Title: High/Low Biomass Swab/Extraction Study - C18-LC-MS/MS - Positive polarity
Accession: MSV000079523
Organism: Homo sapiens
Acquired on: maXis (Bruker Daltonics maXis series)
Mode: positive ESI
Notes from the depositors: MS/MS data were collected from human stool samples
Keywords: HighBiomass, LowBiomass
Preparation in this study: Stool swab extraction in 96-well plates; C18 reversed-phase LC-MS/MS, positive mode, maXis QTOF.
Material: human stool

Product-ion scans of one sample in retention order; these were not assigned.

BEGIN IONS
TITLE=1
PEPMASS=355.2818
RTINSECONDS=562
88.0403 131
124.0873 144
144.0606 112
155.0660 121
187.1003 100
217.0728 100
289.1052 108
311.3171 133
353.3557 347
355.2809 999
END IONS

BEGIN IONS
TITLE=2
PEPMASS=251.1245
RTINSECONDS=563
75.9900 494
76.9253 368
146.9962 116
192.0716 999
204.1253 431
233.1092 547
236.0996 189
236.9313 147
249.1549 484
END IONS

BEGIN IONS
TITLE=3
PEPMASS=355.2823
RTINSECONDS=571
97.1011 90
165.1091 121
169.0853 113
190.0902 96
208.1245 88
238.1694 92
243.0978 111
353.2155 117
353.3540 395
355.2827 999
END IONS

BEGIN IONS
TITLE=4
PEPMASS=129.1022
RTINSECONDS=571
128.0768 164
128.9558 175
129.1015 999
END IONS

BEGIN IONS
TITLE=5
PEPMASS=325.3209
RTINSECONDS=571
90.9776 855
158.9648 999
191.0697 431
210.2265 448
244.1063 416
254.0463 519
255.0518 400
267.1693 471
323.3313 512
325.3205 743
END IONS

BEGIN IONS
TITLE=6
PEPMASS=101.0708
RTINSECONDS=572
90.4312 182
92.4579 265
99.4426 193
101.0713 999
END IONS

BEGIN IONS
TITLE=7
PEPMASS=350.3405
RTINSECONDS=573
151.0993 204
165.1659 217
182.0712 190
195.1815 179
228.8130 154
265.1423 165
278.8771 168
297.8864 162
347.2449 157
350.3398 999
END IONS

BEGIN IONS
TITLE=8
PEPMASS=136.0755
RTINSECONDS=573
109.0520 192
119.0563 274
136.0754 999
END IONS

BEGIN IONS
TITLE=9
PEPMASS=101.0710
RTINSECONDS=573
86.1791 116
101.0720 999
END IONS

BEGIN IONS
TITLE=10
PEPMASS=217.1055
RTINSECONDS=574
80.9470 204
86.0592 170
148.9359 200
148.9869 177
150.1053 189
160.1176 256
174.0986 177
175.0969 207
200.1146 192
217.1036 999
END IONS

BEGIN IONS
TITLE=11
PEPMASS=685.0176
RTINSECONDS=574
115.1112 999
173.1548 880
185.1314 427
214.1561 497
231.1938 602
241.2013 415
243.1751 608
272.1953 466
429.2818 461
683.4567 693
END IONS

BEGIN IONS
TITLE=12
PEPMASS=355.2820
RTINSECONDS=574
141.1664 137
142.9722 159
155.1033 127
172.0950 149
202.0995 166
243.1784 129
263.2644 134
278.9798 129
353.3654 181
355.2836 999
END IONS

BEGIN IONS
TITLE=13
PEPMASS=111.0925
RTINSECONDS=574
110.0707 219
111.0513 81
111.0677 233
111.0923 999
111.1464 39
END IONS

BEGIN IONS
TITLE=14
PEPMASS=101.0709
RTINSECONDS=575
100.9469 129
101.0709 999
101.1092 291
END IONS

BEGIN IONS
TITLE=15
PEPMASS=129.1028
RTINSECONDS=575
128.9533 190
129.0640 335
129.1023 999
129.1471 176
END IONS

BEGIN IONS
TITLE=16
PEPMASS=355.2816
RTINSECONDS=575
115.0514 153
133.0860 148
172.0947 141
184.8877 208
254.0966 143
286.8142 156
310.3530 171
312.8729 151
353.3530 670
355.2809 999
END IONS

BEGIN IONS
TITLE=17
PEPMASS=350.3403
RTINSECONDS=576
90.9783 163
107.0656 166
107.0903 222
118.0499 163
138.9099 163
141.1261 160
226.9577 177
261.7275 207
311.1381 166
350.3447 999
END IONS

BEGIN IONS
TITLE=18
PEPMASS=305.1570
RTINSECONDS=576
80.9491 164
100.9211 171
162.9097 133
192.9297 161
200.0641 121
223.1136 142
243.2064 116
255.9608 150
303.1473 161
305.1595 999
END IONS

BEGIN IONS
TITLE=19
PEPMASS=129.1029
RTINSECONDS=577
85.0350 104
129.1025 999
END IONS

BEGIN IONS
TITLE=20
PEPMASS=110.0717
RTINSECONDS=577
94.0476 246
100.9311 26
110.0707 999
END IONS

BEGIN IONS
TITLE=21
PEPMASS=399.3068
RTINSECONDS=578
135.0200 198
167.1187 157
186.1094 149
238.0777 141
284.8141 163
292.1529 185
338.1981 147
375.1945 141
397.3193 269
399.3111 999
END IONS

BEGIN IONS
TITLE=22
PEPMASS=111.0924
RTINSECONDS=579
93.0458 79
111.0921 999
END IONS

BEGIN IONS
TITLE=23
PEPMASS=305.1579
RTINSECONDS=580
77.0598 172
136.0755 137
163.1129 102
173.0982 116
185.8898 143
187.1171 154
206.1362 124
269.1393 124
303.1470 353
305.1574 999
END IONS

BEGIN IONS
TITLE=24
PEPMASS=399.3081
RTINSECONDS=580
163.0089 159
206.1162 148
208.9230 200
231.0954 148
254.0943 165
255.1665 162
261.1118 392
351.3373 148
397.2914 189
399.3087 999
END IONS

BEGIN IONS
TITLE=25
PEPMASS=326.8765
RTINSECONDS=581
90.9777 285
124.1143 261
158.9663 566
189.1242 315
236.1247 310
261.1118 276
268.1118 389
269.1917 276
281.2497 285
325.3175 999
END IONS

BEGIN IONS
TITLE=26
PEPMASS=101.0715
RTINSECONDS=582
101.0715 999
101.0968 241
101.1044 325
END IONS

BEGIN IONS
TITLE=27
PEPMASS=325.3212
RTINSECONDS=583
90.9764 999
97.1071 398
153.1609 587
158.9657 657
172.0952 440
186.2180 447
212.0989 433
261.9020 419
266.8610 391
325.3207 768
END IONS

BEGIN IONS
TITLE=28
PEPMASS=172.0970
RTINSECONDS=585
87.0436 926
87.0952 710
88.0441 550
117.0542 608
131.0709 999
154.0700 666
155.0464 767
END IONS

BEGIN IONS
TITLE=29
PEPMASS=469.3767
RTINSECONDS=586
172.1001 108
203.0531 102
204.0573 106
241.0777 108
343.0264 117
357.0679 108
423.2388 147
467.3668 222
467.5283 138
469.3781 999
END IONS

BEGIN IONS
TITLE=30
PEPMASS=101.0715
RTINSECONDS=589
99.9112 296
100.1260 308
100.5641 241
101.0710 999
101.1492 87
101.2592 137
END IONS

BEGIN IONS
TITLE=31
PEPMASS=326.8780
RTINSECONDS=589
90.9778 322
126.1404 392
152.0779 322
158.9613 550
185.1075 461
233.8300 519
261.9088 373
268.1295 316
269.1462 367
325.3177 999
END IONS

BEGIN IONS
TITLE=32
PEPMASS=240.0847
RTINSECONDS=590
89.0562 495
99.0800 523
133.0907 523
144.9545 495
163.0730 818
172.0968 999
173.0929 561
191.8266 476
223.1521 580
240.0866 495
END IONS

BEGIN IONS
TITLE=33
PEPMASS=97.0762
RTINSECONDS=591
97.0766 999
END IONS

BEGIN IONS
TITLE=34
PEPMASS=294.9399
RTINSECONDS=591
80.9455 258
90.9759 999
158.9642 339
159.0802 220
182.1998 224
212.1160 406
226.9526 914
226.9789 284
254.1033 203
276.2204 212
END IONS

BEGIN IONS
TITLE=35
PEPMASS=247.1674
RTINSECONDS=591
98.0595 257
102.0607 284
109.0809 289
123.9347 238
124.0886 999
125.0879 261
150.0931 302
172.0949 637
204.1198 252
247.1687 376
END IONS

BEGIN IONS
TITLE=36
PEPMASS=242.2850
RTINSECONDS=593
87.0471 111
108.0598 111
138.1054 109
142.1574 204
143.0580 133
153.0797 116
174.9394 116
185.2128 111
235.9504 141
242.2843 999
END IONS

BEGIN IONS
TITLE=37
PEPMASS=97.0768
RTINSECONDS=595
92.3682 141
97.0765 999
END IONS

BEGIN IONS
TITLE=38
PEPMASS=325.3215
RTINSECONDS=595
75.0951 234
158.9683 182
165.0997 182
191.0732 265
244.1379 182
281.0664 251
281.2531 192
282.1407 269
308.2626 192
325.3209 999
END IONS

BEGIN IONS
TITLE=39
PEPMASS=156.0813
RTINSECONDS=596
95.0588 46
97.0718 59
114.1238 78
116.0712 97
127.0844 50
144.1110 39
145.9811 7
156.0814 999
END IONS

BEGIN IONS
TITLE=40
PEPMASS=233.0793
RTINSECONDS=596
124.0854 160
150.0715 137
174.0832 207
176.1063 157
193.0487 137
199.1010 134
207.1623 186
216.1261 195
217.1111 143
233.0780 999
END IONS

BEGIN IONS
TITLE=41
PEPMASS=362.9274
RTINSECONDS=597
90.9770 453
133.0679 106
150.1006 105
158.9629 570
163.1077 129
164.0826 142
226.9539 999
227.9597 137
228.9614 103
281.1194 103
END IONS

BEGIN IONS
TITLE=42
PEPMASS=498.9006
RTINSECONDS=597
90.9785 236
158.9639 524
184.1076 203
226.9520 999
262.1183 190
263.0905 210
292.9383 229
294.9352 265
362.9206 291
453.3155 187
END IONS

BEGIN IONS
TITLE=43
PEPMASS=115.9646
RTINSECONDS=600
74.9382 169
84.9598 133
97.9493 156
97.9667 323
97.9946 195
102.9949 166
106.0213 172
108.9606 133
113.9612 284
115.9645 999
END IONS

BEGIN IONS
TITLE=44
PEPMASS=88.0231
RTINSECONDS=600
77.0039 999
77.8787 371
77.9963 212
79.0022 439
79.0181 401
79.9967 446
82.0008 658
83.9963 401
86.0073 817
88.0217 363
END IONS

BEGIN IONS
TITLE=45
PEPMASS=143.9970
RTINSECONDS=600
84.9604 999
102.9674 212
115.9668 119
116.9697 163
117.9795 206
121.9663 344
125.9870 779
131.9627 122
141.9573 146
143.9970 640
END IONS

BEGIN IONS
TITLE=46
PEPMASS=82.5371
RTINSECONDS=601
79.0174 999
79.0853 21
80.0216 108
80.0367 152
81.0117 44
81.0332 166
END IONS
